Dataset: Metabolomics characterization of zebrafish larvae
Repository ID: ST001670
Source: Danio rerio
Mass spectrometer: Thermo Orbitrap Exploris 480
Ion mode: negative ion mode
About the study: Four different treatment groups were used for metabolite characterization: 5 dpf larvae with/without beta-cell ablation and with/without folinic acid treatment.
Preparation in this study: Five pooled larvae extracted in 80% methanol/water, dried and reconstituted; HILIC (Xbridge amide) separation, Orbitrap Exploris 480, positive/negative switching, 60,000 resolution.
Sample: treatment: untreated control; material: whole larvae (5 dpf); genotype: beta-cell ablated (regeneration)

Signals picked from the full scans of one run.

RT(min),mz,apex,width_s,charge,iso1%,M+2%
10.78,96.009,5.2e4,64,-,-,-
10.79,255.108,7.6e4,14,-,-,-
10.81,232.925,1.6e5,63,-,-,-
10.82,120.032,1.7e5,5,-,-,-
10.82,115.040,1.5e5,36,-,-,-
10.84,202.091,5.4e4,8,-,-,-
10.84,194.989,4.9e4,91,-,-,-
10.85,101.024,1.5e5,4,-,-,-
10.87,121.030,3.2e5,4,-,-,-
10.89,113.024,5.3e4,147,-,-,-
10.91,121.029,3.7e5,9,-,-,-
10.91,101.024,2.0e5,49,-,-,-
10.91,250.982,6.0e4,53,-,-,-
10.92,171.139,4.9e4,100,-,-,-
10.93,185.028,4.0e5,87,-,-,-
10.93,232.979,2.6e5,64,-,-,-
10.93,87.009,9.9e4,148,-,-,-
10.93,97.041,9.3e4,25,-,-,-
10.93,163.025,5.4e4,41,-,-,-
10.94,112.986,3.7e5,3,-,-,-
10.98,182.032,6.2e4,49,-,-,-
10.99,210.932,8.7e4,85,-,-,-
11.00,114.020,6.0e4,135,-,-,-
11.00,226.996,5.2e4,30,-,-,-
11.01,112.986,3.4e5,11,-,-,-
11.02,121.030,3.3e5,5,-,-,-
11.02,102.020,9.1e4,125,-,-,-
11.02,202.090,6.0e4,6,-,-,-
11.05,71.014,5.7e4,144,-,-,-
11.05,286.912,5.1e4,53,-,-,-
11.07,103.042,5.3e4,7,-,-,-
11.08,117.046,1.2e5,64,-,-,-
11.09,85.004,4.8e5,12,-,-,-
11.09,120.032,2.5e5,18,-,-,-
11.09,202.066,6.6e4,6,-,-,-
11.09,103.004,5.1e4,43,-,-,-
11.11,116.929,5.1e5,29,-,-,-
11.11,208.935,1.9e5,87,-,-,-
11.11,174.954,9.0e4,67,-,-,-
11.12,218.964,7.2e4,59,-,-,-
11.12,202.091,6.7e4,7,-,-,-
11.15,121.030,3.5e5,12,-,-,-
11.19,178.973,8.2e4,108,-,-,-
11.19,202.091,5.3e4,6,-,-,-
11.22,116.929,5.2e5,7,-,-,-
11.22,196.903,9.0e4,77,-,-,-
11.25,105.019,1.2e5,24,-,-,-
11.26,130.087,5.2e4,128,-,-,-
11.30,103.043,6.9e4,9,-,-,-
11.32,121.029,3.6e5,9,-,-,-
11.35,105.019,9.9e4,5,-,-,-
11.35,171.103,9.8e4,146,-,-,-
11.42,112.986,3.7e5,19,-,-,-
11.42,157.123,8.1e4,141,-,-,-
11.46,202.091,5.4e4,14,-,-,-
11.47,121.029,3.3e5,5,-,-,-
11.47,112.052,1.3e5,108,-,-,-
11.53,116.929,5.4e5,9,-,-,-
11.55,202.091,5.1e4,7,-,-,-
11.58,96.970,5.0e5,22,-,-,-
11.60,91.030,5.7e4,72,-,-,-
11.62,104.043,1.8e5,73,-,-,-
11.64,117.046,1.1e5,84,-,-,-
11.65,202.091,5.6e4,7,-,-,-
11.66,97.041,8.8e4,46,-,-,-
11.66,111.020,6.3e4,164,-,-,-
11.69,116.929,4.8e5,3,-,-,-
11.73,83.025,1.2e5,20,-,-,-
11.75,112.986,3.3e5,6,-,-,-
11.75,202.091,6.0e4,6,-,-,-
11.76,255.233,2.7e5,148,-,-,-
11.76,89.024,2.0e5,98,-,-,-
11.76,91.004,9.3e4,94,-,-,-
11.80,112.986,3.5e5,3,-,-,-
11.81,272.883,3.7e5,81,-,-,-
11.81,120.032,2.5e5,36,-,-,-
11.81,237.953,6.3e4,38,-,-,-
11.85,116.929,5.5e5,4,-,-,-
11.85,112.986,3.3e5,4,-,-,-
11.85,83.025,1.0e5,10,-,-,-
11.85,227.202,6.2e4,46,-,-,-
11.85,146.025,5.7e4,83,-,-,-
11.90,116.929,5.5e5,5,-,-,-
11.90,126.965,4.0e5,144,-,-,-
11.92,182.989,1.3e5,95,-,-,-
11.94,121.029,3.6e5,65,-,-,-
11.94,112.986,3.4e5,13,1,4,-
11.95,96.970,4.3e5,6,-,-,-
11.95,202.066,6.6e4,74,-,-,-
11.96,195.906,2.9e5,85,-,-,-
11.96,192.911,9.1e4,82,-,-,-
11.96,273.883,7.9e4,77,-,-,-
11.96,274.880,5.0e4,45,-,-,-
11.97,104.043,1.7e5,14,-,-,-
12.01,74.025,7.0e4,67,-,-,-
12.02,94.981,1.7e5,23,-,-,-
12.02,83.025,9.9e4,17,-,-,-
12.02,117.929,7.4e4,76,-,-,-
12.02,202.091,7.1e4,6,-,-,-
12.02,134.895,4.8e4,27,-,-,-
12.07,96.970,4.1e5,6,-,-,-
12.07,135.045,6.6e4,112,-,-,-
12.08,120.032,2.4e5,7,-,-,-
12.08,105.019,1.3e5,46,-,-,-
12.10,95.025,9.0e4,153,-,-,-
12.11,133.014,2.0e5,34,-,-,-
12.12,127.001,5.3e5,113,-,-,-
12.12,202.091,5.8e4,8,-,-,-
12.13,96.970,5.1e5,5,-,-,-
12.16,85.004,4.2e5,9,-,-,-
12.16,101.024,1.7e5,29,-,-,-
12.16,98.972,8.9e4,27,-,-,-
12.17,202.091,6.3e4,7,-,-,-
12.18,185.043,6.7e4,67,-,-,-
12.21,232.975,1.6e5,5,-,-,-
12.21,215.960,1.1e5,15,-,-,-
12.23,104.043,2.0e5,58,-,-,-
12.24,97.041,7.5e4,7,-,-,-
12.26,120.032,2.2e5,6,-,-,-
12.26,105.019,1.3e5,52,-,-,-
12.26,202.091,6.0e4,10,-,-,-
12.27,96.970,4.8e5,6,-,-,-
12.27,112.986,3.0e5,14,-,-,-
12.27,116.929,2.5e5,5,-,-,-
12.27,101.024,1.8e5,10,-,-,-
12.27,223.020,1.0e5,147,-,-,-
12.27,305.024,7.0e4,33,-,-,-
12.34,116.929,2.7e5,10,-,-,-
12.35,112.986,2.5e5,7,-,-,-
12.38,176.936,2.5e5,61,-,-,-
12.39,99.009,5.6e4,76,-,-,-
12.40,202.090,5.5e4,10,-,-,-
12.47,83.025,1.2e5,16,-,-,-
12.53,120.032,2.5e5,5,-,-,-
12.58,202.987,4.0e5,56,-,-,-
12.58,94.981,1.3e5,49,-,-,-
12.59,89.024,1.6e5,31,-,-,-
12.59,83.025,1.2e5,9,-,-,-
12.60,116.929,3.9e5,16,-,-,-
12.61,162.893,2.7e5,42,-,-,-
12.61,236.870,2.5e5,40,-,-,-
12.61,85.004,2.4e5,4,-,-,-
12.61,218.006,1.1e5,57,-,-,-
12.61,299.006,9.3e4,58,-,-,-
12.65,156.895,1.5e5,41,-,-,-
12.65,318.848,5.0e4,38,-,-,-
12.68,96.970,3.9e5,4,-,-,-
12.68,112.986,2.8e5,6,-,-,-
12.69,127.001,4.7e5,10,-,-,-
12.69,159.894,1.9e5,40,-,-,-
12.69,164.895,1.3e5,41,-,-,-
12.69,161.894,1.1e5,41,-,-,-
12.69,158.893,1.1e5,40,-,-,-
12.69,174.992,9.5e4,60,-,-,-
12.69,162.982,8.8e4,147,-,-,-
12.70,85.004,2.6e5,18,-,-,-
12.70,91.004,8.2e4,47,-,-,-
12.75,120.032,2.3e5,25,-,-,-
12.75,202.091,5.7e4,7,-,-,-
12.76,129.056,9.8e4,147,-,-,-
12.79,238.870,5.0e5,38,-,-,-
12.79,237.871,4.4e5,38,-,-,-
12.79,234.872,3.6e5,38,-,-,-
12.79,242.873,2.6e5,40,-,-,-
12.79,239.871,2.5e5,39,-,-,-
12.79,273.891,1.3e5,21,-,-,-
12.80,143.071,7.2e4,147,-,-,-
12.81,112.986,2.9e5,17,-,-,-
12.84,126.965,4.1e5,13,-,-,-
12.84,236.953,2.3e5,32,-,-,-
12.84,196.903,8.2e4,27,-,-,-
12.84,185.011,6.6e4,21,-,-,-
12.84,134.047,6.3e4,34,-,-,-
12.84,188.011,5.8e4,15,-,-,-
12.84,220.996,5.3e4,35,-,-,-
12.85,101.024,1.8e5,15,-,-,-
12.85,93.021,1.6e5,98,-,-,-
12.85,202.090,5.4e4,6,-,-,-
12.85,203.030,5.2e4,15,-,-,-
12.87,172.994,4.9e4,25,-,-,-
12.88,158.939,1.7e5,21,-,-,-
12.88,192.911,7.4e4,26,-,-,-
12.88,234.976,6.4e4,40,-,-,-
12.93,157.087,1.3e5,146,-,-,-
12.95,184.010,5.4e5,33,-,-,-
12.95,236.992,9.8e4,22,1,28,16
12.97,116.929,5.4e5,12,-,-,-
12.97,272.883,2.5e5,27,-,-,-
12.97,169.995,9.0e4,32,-,-,-
12.97,185.118,5.2e4,146,-,-,-
12.98,187.010,4.7e5,25,-,-,-
12.98,127.001,4.5e5,11,-,-,-
12.98,195.906,2.9e5,23,-,-,-
12.98,143.916,2.6e5,48,-,-,-
12.98,120.032,2.2e5,6,-,-,-
12.98,185.963,1.2e5,47,-,-,-
12.98,83.025,1.2e5,22,-,-,-
12.98,283.029,8.9e4,27,-,-,-
12.98,117.929,7.0e4,26,-,-,-
12.98,80.002,5.8e4,41,-,-,-
12.98,315.938,4.9e4,16,-,-,-
12.99,189.008,6.6e4,24,-,-,-
13.19,126.965,4.7e5,20,-,-,-
13.19,120.032,2.2e5,10,-,-,-
13.19,93.021,1.2e5,11,-,-,-
13.33,126.965,4.2e5,13,-,-,-
13.34,93.021,9.1e4,6,-,-,-
13.40,120.032,1.9e5,3,-,-,-
13.44,120.032,1.8e5,3,-,-,-
13.52,120.032,2.0e5,13,-,-,-
13.52,93.021,1.0e5,9,-,-,-
13.68,93.021,1.2e5,8,1,3,-
13.68,80.002,6.2e4,31,-,-,-
13.73,120.032,1.9e5,8,-,-,-
13.82,126.965,4.1e5,4,-,-,-
13.87,93.021,7.9e4,5,-,-,-
13.90,120.032,1.7e5,8,-,-,-
13.97,93.021,1.0e5,5,-,-,-
14.01,126.965,4.4e5,11,-,-,-
14.10,120.032,2.3e5,3,-,-,-
14.10,93.021,1.1e5,10,-,-,-
14.18,126.965,5.4e5,18,-,-,-
14.24,93.021,7.6e4,9,-,-,-
14.38,126.965,5.0e5,7,-,-,-
14.38,147.959,1.6e5,54,-,-,-
14.39,93.021,7.7e4,12,-,-,-
14.48,120.032,1.9e5,36,-,-,-
14.77,126.965,2.9e5,3,-,-,-
14.83,120.032,1.7e5,7,-,-,-
15.01,120.032,2.0e5,14,-,-,-
15.01,93.021,1.1e5,36,-,-,-
15.15,126.965,3.6e5,17,-,-,-
15.18,120.032,2.1e5,9,-,-,-
15.21,126.965,3.0e5,8,-,-,-
15.21,93.021,8.6e4,9,-,-,-
15.35,120.032,2.1e5,9,-,-,-
15.35,93.021,9.3e4,3,-,-,-
15.42,93.021,1.1e5,7,-,-,-
15.43,126.965,3.7e5,14,-,-,-
15.43,120.032,2.2e5,9,-,-,-
15.43,80.002,4.9e4,29,-,-,-
15.46,93.021,8.6e4,12,-,-,-
15.60,126.965,3.5e5,8,-,-,-
15.69,126.965,3.7e5,14,-,-,-
15.69,93.021,1.3e5,7,-,-,-
15.69,80.002,5.6e4,21,-,-,-
15.77,120.032,2.5e5,16,-,-,-
15.93,126.965,3.6e5,9,-,-,-
15.93,120.032,2.1e5,21,-,-,-
16.01,80.002,5.7e4,25,-,-,-
16.14,93.021,7.8e4,3,-,-,-
16.18,126.965,4.4e5,5,-,-,-
16.43,126.965,4.3e5,11,-,-,-
16.43,120.032,2.1e5,6,-,-,-
16.60,126.965,5.0e5,12,-,-,-
16.60,93.021,1.0e5,16,-,-,-
16.60,80.002,6.0e4,30,-,-,-
16.69,126.965,5.3e5,12,-,-,-
